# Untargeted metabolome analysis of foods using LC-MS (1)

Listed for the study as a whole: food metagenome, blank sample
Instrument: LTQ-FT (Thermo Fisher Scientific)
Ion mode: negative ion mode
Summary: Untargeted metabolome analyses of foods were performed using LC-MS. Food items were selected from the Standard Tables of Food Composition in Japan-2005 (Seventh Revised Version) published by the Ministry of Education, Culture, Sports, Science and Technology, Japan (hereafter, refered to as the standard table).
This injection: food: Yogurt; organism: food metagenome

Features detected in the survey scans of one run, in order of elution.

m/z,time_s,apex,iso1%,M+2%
799.203,723,7.1e4,25,-
1112.412,723,6.1e4,42,33
613.811,723,5.8e4,-,-
789.184,723,4.6e4,-,-
347.075,723,4.2e4,-,-
668.132,725,4.4e4,-,-
480.113,727,7.6e4,21,-
418.112,730,1.2e5,13,30
760.229,730,8.6e4,24,23
529.189,730,5.4e4,18,-
308.099,731,2.2e5,-,-
898.282,733,1.3e5,26,9
836.281,735,1.5e5,28,25
494.165,735,7.5e4,16,26
256.059,742,2.4e5,-,-
451.019,742,1.0e5,12,64
793.135,744,1.6e5,21,66
513.019,744,5.8e4,-,-
598.176,746,3.1e5,17,28
855.136,746,7.6e4,30,-
660.176,746,5.4e4,25,-
258.057,748,7.4e4,-,-
318.060,750,1.0e5,9,-
477.150,750,4.4e4,13,23
631.270,754,1.2e5,26,-
535.130,756,5.5e4,15,29
341.109,760,7.8e4,-,-
387.114,767,6.1e5,12,-
683.226,767,6.1e4,24,7
461.047,767,4.6e4,-,-
803.163,767,4.5e4,22,35
729.230,769,2.7e5,22,5
341.109,769,1.2e5,9,-
760.313,769,6.5e4,26,-
447.136,772,1.8e5,13,-
632.205,778,1.4e5,19,4
513.194,781,5.7e4,20,-
471.076,785,7.0e4,14,5
546.241,790,1.3e5,15,-
536.212,790,6.6e4,20,27
